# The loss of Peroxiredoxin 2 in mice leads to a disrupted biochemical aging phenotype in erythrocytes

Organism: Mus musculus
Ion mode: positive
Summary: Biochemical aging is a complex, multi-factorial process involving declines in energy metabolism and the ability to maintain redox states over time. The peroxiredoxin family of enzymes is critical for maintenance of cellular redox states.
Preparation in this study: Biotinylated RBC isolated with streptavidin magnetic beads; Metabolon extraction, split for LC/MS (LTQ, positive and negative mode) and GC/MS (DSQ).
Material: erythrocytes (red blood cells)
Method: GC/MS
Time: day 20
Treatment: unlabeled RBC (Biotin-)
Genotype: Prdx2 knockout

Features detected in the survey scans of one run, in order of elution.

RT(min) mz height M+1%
6.33 131.4 9.2e4 -
6.33 233.2 7.7e4 -
6.33 175.2 7.6e4 20
6.33 219.2 1.4e5 -
6.33 192.1 8.2e4 -
6.34 205.8 6.8e4 -
6.36 58.2 9.8e4 -
6.36 169.2 8.8e4 -
6.36 56.1 8.9e4 -
6.36 57.1 6.4e4 -
6.39 158.2 1.4e5 -
6.39 66.2 6.3e4 -
6.39 131.0 6.3e4 -
6.39 76.2 1.2e5 -
6.41 78.1 7.8e4 -
6.41 266.2 1.1e5 -
6.41 206.1 8.5e4 -
6.41 120.0 6.8e4 -
6.41 316.1 1.6e5 23
6.41 151.1 1.5e5 -
6.41 174.1 1.1e5 -
6.42 71.8 1.3e5 -
6.42 149.1 9.0e4 -
6.42 317.9 8.0e4 -
6.43 74.1 1.7e5 -
6.43 208.1 1.3e5 -
6.44 141.1 2.8e5 -
6.44 72.1 2.2e5 -
6.44 216.1 2.0e5 24
6.44 59.1 1.2e5 -
6.44 146.1 1.0e5 -
6.44 71.1 8.6e4 -
6.44 100.2 8.3e4 -
6.44 66.1 1.2e5 -
6.45 206.6 1.9e5 -
6.45 111.0 6.2e4 -
6.45 209.1 1.3e5 -
6.45 221.3 7.9e4 -
6.45 71.7 7.1e4 -
6.45 78.0 7.1e4 -
6.45 131.0 6.5e4 -
6.45 223.2 6.4e4 -
6.46 56.1 3.0e5 -
6.46 224.2 2.8e5 15
6.46 69.0 1.7e5 -
6.46 68.2 1.7e5 -
6.46 58.0 1.3e5 -
6.46 55.1 1.2e5 -
6.46 195.2 1.0e5 -
6.46 82.3 9.3e4 -
6.46 57.1 8.8e4 -
6.46 54.2 8.4e4 -
6.46 84.2 8.4e4 -
6.46 428.9 1.5e5 42
6.46 96.1 1.1e5 -
6.46 148.1 1.1e5 -
6.46 111.4 1.1e5 -
6.46 70.1 8.9e4 -
6.46 325.0 1.9e5 30
6.46 342.1 1.9e5 -
6.46 429.2 1.5e5 44
6.46 343.1 1.1e5 -
6.46 431.0 7.4e4 -
6.46 193.0 6.8e4 -
6.47 146.4 1.4e5 -
6.47 145.3 7.0e4 -
6.49 281.2 1.4e5 -
6.49 131.3 8.0e4 -
6.50 59.1 1.1e5 -
6.50 248.3 1.1e5 -
6.50 175.1 9.9e4 -
6.50 149.1 8.8e4 -
6.50 86.2 8.7e4 -
6.50 100.1 8.7e4 -
6.51 188.1 6.3e4 -
6.52 192.2 7.3e4 -
6.53 206.2 8.1e4 -
6.53 209.1 6.7e4 -
6.54 282.2 3.0e5 25
6.54 267.2 1.3e5 18
6.54 97.1 1.0e5 -
6.54 213.4 9.0e4 22
6.54 56.1 7.6e4 -
6.54 125.3 6.9e4 -
6.54 176.9 6.3e4 -
6.55 120.1 6.6e4 -
6.55 55.2 6.8e4 -
6.56 76.1 1.1e5 -
6.57 68.7 7.2e4 -
6.58 209.2 6.7e4 -
6.58 281.1 1.2e5 -
6.58 189.2 8.5e4 -
6.59 265.1 6.9e4 -
6.59 116.2 6.4e4 -
6.59 191.0 9.5e4 -
6.61 206.5 1.2e5 -
6.63 96.1 7.1e4 -
6.65 466.2 1.0e5 17
6.65 120.0 7.6e4 -
6.66 59.1 7.2e4 -
6.66 133.1 8.8e4 -
6.67 149.2 6.7e4 19
6.68 209.2 9.0e4 25
6.69 117.0 6.2e4 -
6.70 192.1 7.2e4 -
6.72 145.4 6.8e4 -
6.75 148.1 1.1e5 -
6.75 150.8 6.9e4 -
6.75 77.1 2.6e5 -
6.75 191.1 2.2e5 -
6.75 410.2 1.8e5 35
6.75 225.1 1.7e5 -
6.75 296.2 1.5e5 -
6.75 204.3 1.2e5 -
6.75 282.2 1.1e5 -
6.75 221.1 1.1e5 -
6.75 229.0 7.8e4 16
6.75 412.1 6.8e4 -
6.75 283.1 6.7e4 -
6.76 279.2 2.5e5 -
6.76 281.2 2.4e5 -
6.76 206.2 2.2e5 -
6.76 69.1 1.1e5 -
6.76 294.2 1.1e5 -
6.76 297.1 1.1e5 -
6.76 145.9 9.3e4 -
6.76 59.1 9.2e4 -
6.76 192.1 7.2e4 -
6.76 265.1 6.7e4 26
6.76 226.1 6.4e4 -
6.76 211.1 1.2e5 -
6.76 71.3 1.2e5 -
6.76 133.1 8.7e4 -
6.76 146.3 8.3e4 -
6.77 205.2 1.0e5 -
6.77 204.7 7.1e4 -
6.77 298.3 6.7e4 -
6.78 299.2 2.7e5 34
6.78 76.8 2.0e5 -
6.78 168.1 1.9e5 17
6.78 210.2 8.3e4 -
6.78 322.2 6.9e4 -
6.78 146.8 2.5e5 -
6.78 193.1 9.6e4 -
6.78 70.0 8.8e4 -
6.78 144.1 8.5e4 -
6.78 145.1 7.3e4 -
6.78 149.3 6.6e4 -
6.82 86.0 1.4e5 13
6.83 206.2 6.9e4 -
6.84 149.1 8.4e4 -
6.85 245.2 1.0e5 -
6.86 281.1 8.2e4 -
6.86 58.2 6.4e4 -
6.87 221.2 7.9e4 -
6.88 191.2 1.1e5 -
6.88 267.2 7.9e4 -
6.90 148.9 8.0e4 -
6.91 71.5 8.3e4 -
6.91 278.2 2.5e5 24
6.91 216.2 1.9e5 -
6.91 190.3 8.3e4 -
6.91 115.2 7.6e4 -
6.91 172.1 6.7e4 -
6.91 116.1 2.2e5 -
6.91 133.1 2.0e5 -
6.91 146.2 1.9e5 -
6.91 59.1 1.7e5 -
6.91 131.1 1.6e5 -
6.91 189.2 1.3e5 -
6.91 202.5 1.2e5 -
6.91 132.1 1.2e5 -
6.91 101.1 9.9e4 -
6.91 76.0 9.5e4 -
6.91 306.3 8.4e4 -
6.91 192.2 8.4e4 -
6.91 117.0 7.2e4 -
6.91 163.0 6.9e4 -
6.92 113.1 3.0e5 -
6.92 182.2 1.6e5 -
6.92 61.1 1.1e5 -
6.92 113.8 9.1e4 -
6.92 66.1 8.8e4 -
6.92 99.2 8.1e4 -
6.92 98.3 7.5e4 -
6.92 85.1 7.3e4 -
6.92 105.2 7.1e4 -
6.92 199.3 7.1e4 -
6.92 57.0 6.8e4 -
6.92 236.7 6.7e4 -
6.92 238.8 1.5e5 -
6.92 58.2 1.3e5 -
6.92 96.1 8.1e4 -
6.92 85.9 8.1e4 -
6.92 83.9 7.3e4 -
6.92 100.6 7.2e4 -
6.92 169.2 6.6e4 -
6.92 71.1 6.5e4 -
6.92 52.1 6.4e4 -
6.92 167.3 6.4e4 -
6.93 240.2 2.1e5 -
6.93 213.3 8.3e4 20
6.93 86.3 7.3e4 -
6.93 194.2 6.7e4 -
6.94 215.3 1.0e5 -
6.95 131.0 9.4e4 -
6.95 117.1 9.2e4 -
6.96 221.1 1.1e5 -
6.96 198.2 6.4e4 20
6.96 209.1 8.0e4 -
6.99 91.0 6.6e4 -
7.01 280.7 6.9e4 -
7.02 188.1 7.1e4 -
7.04 72.2 2.9e5 -
7.04 117.1 1.7e5 -
7.04 58.1 1.2e5 -
7.04 115.1 1.0e5 -
7.04 99.4 8.1e4 -
7.04 125.8 7.7e4 -
7.04 68.5 6.6e4 -
7.04 98.1 6.3e4 -
7.04 172.3 1.2e5 -
7.04 126.1 1.1e5 -
7.04 100.2 9.9e4 -
7.04 59.1 8.4e4 -
7.04 130.2 6.3e4 -
7.05 86.0 7.6e4 -
7.05 97.6 6.4e4 -
7.05 208.1 1.2e5 -
7.08 191.1 8.5e4 -
7.08 99.3 7.5e4 -
7.08 149.1 7.4e4 -
7.08 155.0 6.5e4 -
7.08 206.6 1.4e5 -
7.09 110.9 7.6e4 -
7.10 77.1 2.2e5 -
7.10 98.1 6.8e4 -
7.10 96.1 2.9e5 -
7.10 56.1 1.5e5 -
7.10 76.1 9.0e4 -
7.10 54.1 7.4e4 -
7.10 296.3 7.1e4 -
7.10 68.1 6.3e4 -
7.11 111.2 1.1e5 -
7.11 191.0 1.0e5 -
7.11 59.1 9.9e4 -
7.11 101.0 9.6e4 -
7.11 116.4 7.6e4 -
7.11 291.2 1.8e5 -
7.11 100.1 1.4e5 -
7.11 133.1 1.2e5 -
7.11 101.4 9.6e4 -
7.12 72.1 1.9e5 -
7.12 57.1 1.5e5 -
7.12 148.1 1.3e5 -
7.12 58.1 8.9e4 -
7.12 114.1 8.4e4 -
7.12 130.3 8.4e4 -
7.12 203.3 7.9e4 -
7.12 131.1 7.9e4 -
7.13 146.7 2.3e5 -
7.13 221.1 1.1e5 -
7.18 311.1 7.7e4 -
7.19 209.1 9.2e4 -
7.20 281.1 1.2e5 -
7.20 86.2 6.5e4 -
7.20 76.0 6.6e4 -
7.21 146.1 8.3e4 -
7.21 191.0 6.8e4 -
7.22 96.1 7.6e4 -
7.24 146.6 1.6e5 -
7.25 282.1 8.1e4 -
7.26 112.0 9.2e4 -
7.26 132.7 6.3e4 -
7.27 59.2 6.8e4 -
7.28 206.5 1.2e5 -
7.28 72.1 9.1e4 -
7.28 58.1 1.3e5 -
7.30 74.2 8.7e4 -
7.31 72.5 2.6e5 -
7.33 267.2 6.5e4 -
7.33 270.2 9.0e4 29
7.33 269.2 8.0e4 -
7.35 86.2 8.3e4 -
7.36 75.7 6.4e4 -
7.37 96.2 8.6e4 -
7.37 146.5 1.2e5 -
7.38 208.1 1.6e5 -
7.38 69.2 6.4e4 -
7.39 209.1 1.1e5 -
7.40 243.3 6.9e4 -
7.40 193.2 6.8e4 -
7.40 318.4 6.4e4 24
7.40 149.1 6.6e4 -
7.40 72.4 1.1e5 -
7.41 96.0 8.1e4 -
7.41 125.5 2.7e5 -
7.41 56.1 8.8e4 -
7.42 55.1 6.4e4 -
7.42 133.1 1.0e5 -
7.44 206.4 1.4e5 -
7.45 86.1 8.3e4 -
7.46 174.1 2.9e5 13
7.46 248.2 2.4e5 -
7.46 133.1 1.2e5 -
7.46 249.1 7.1e4 -
7.46 191.1 7.0e4 -
7.46 74.1 1.3e5 -
7.46 59.1 6.6e4 -
7.47 66.1 6.3e4 -
7.47 146.4 1.9e5 -
7.49 192.1 7.9e4 -
7.49 281.4 6.7e4 -
7.50 206.7 2.4e5 -
7.53 115.1 1.2e5 -
7.53 191.2 8.6e4 -
7.53 115.2 1.0e5 -
7.53 148.3 8.8e4 -
7.53 114.2 8.1e4 -
7.54 72.1 1.2e5 -
7.56 193.0 6.9e4 -
7.57 69.0 1.0e5 -
7.57 74.0 7.0e4 -
7.59 74.2 7.6e4 -
7.60 146.3 7.9e4 -
7.61 206.3 7.3e4 -
7.62 74.1 7.8e4 -
7.63 72.5 1.6e5 -
7.65 209.1 1.0e5 -
7.65 191.0 9.7e4 -
7.65 252.2 7.6e4 -
7.67 146.2 1.4e5 -
7.67 188.1 1.6e5 -
7.67 229.2 1.1e5 -
7.67 133.0 9.6e4 -
7.67 230.2 2.9e5 19
7.67 77.0 1.7e5 -
7.67 74.2 1.0e5 -
7.67 70.1 8.5e4 -
7.68 163.1 1.5e5 -
7.68 76.0 7.6e4 -
7.69 115.0 8.0e4 -
7.69 96.2 6.7e4 -
7.69 209.2 6.4e4 -
7.71 221.2 1.1e5 -
7.71 189.2 9.2e4 -
7.71 59.2 6.4e4 -
7.72 146.0 7.2e4 -
7.73 206.7 1.6e5 -
7.74 124.2 1.3e5 -
7.74 149.1 8.7e4 -
7.75 58.1 1.4e5 -
7.75 70.2 1.1e5 -
7.75 206.1 8.5e4 -
7.76 120.2 6.7e4 -
7.76 341.1 6.7e4 38
7.76 282.1 1.4e5 -
7.76 74.1 8.6e4 -
7.76 283.2 7.9e4 -
7.77 326.9 1.3e5 33
7.77 69.0 9.3e4 -
7.77 140.2 6.4e4 -
7.81 146.5 1.5e5 -
7.81 149.5 6.3e4 -
7.82 151.1 2.3e5 15
7.82 71.6 8.2e4 -
7.82 150.2 7.5e4 -
7.82 131.2 7.4e4 -
7.83 105.1 3.0e5 -
7.83 78.0 2.0e5 -
7.83 55.1 1.7e5 -
7.83 51.2 1.2e5 -
7.83 56.1 1.2e5 -
7.83 149.1 1.1e5 -
7.83 76.1 1.1e5 -
7.83 89.3 1.0e5 -
7.83 103.0 6.9e4 -
7.83 279.4 6.4e4 -
7.84 148.1 1.7e5 -
7.84 104.2 1.6e5 -
7.84 119.0 1.4e5 -
7.84 353.2 1.2e5 30
7.84 308.1 1.2e5 -
7.84 79.1 1.1e5 -
7.84 370.2 1.1e5 -
7.84 267.0 1.0e5 22
7.84 106.1 1.0e5 -
7.84 103.6 9.6e4 -
7.84 117.2 8.4e4 -
7.84 188.8 8.0e4 -
7.84 249.0 7.7e4 -
7.84 134.2 7.7e4 -
7.84 115.2 6.9e4 -
7.84 193.3 6.6e4 -
7.84 118.2 6.5e4 -
7.84 71.2 6.5e4 -
7.84 369.2 1.7e5 -
7.84 285.2 1.6e5 -
7.84 280.1 1.4e5 -
7.84 265.0 1.4e5 -
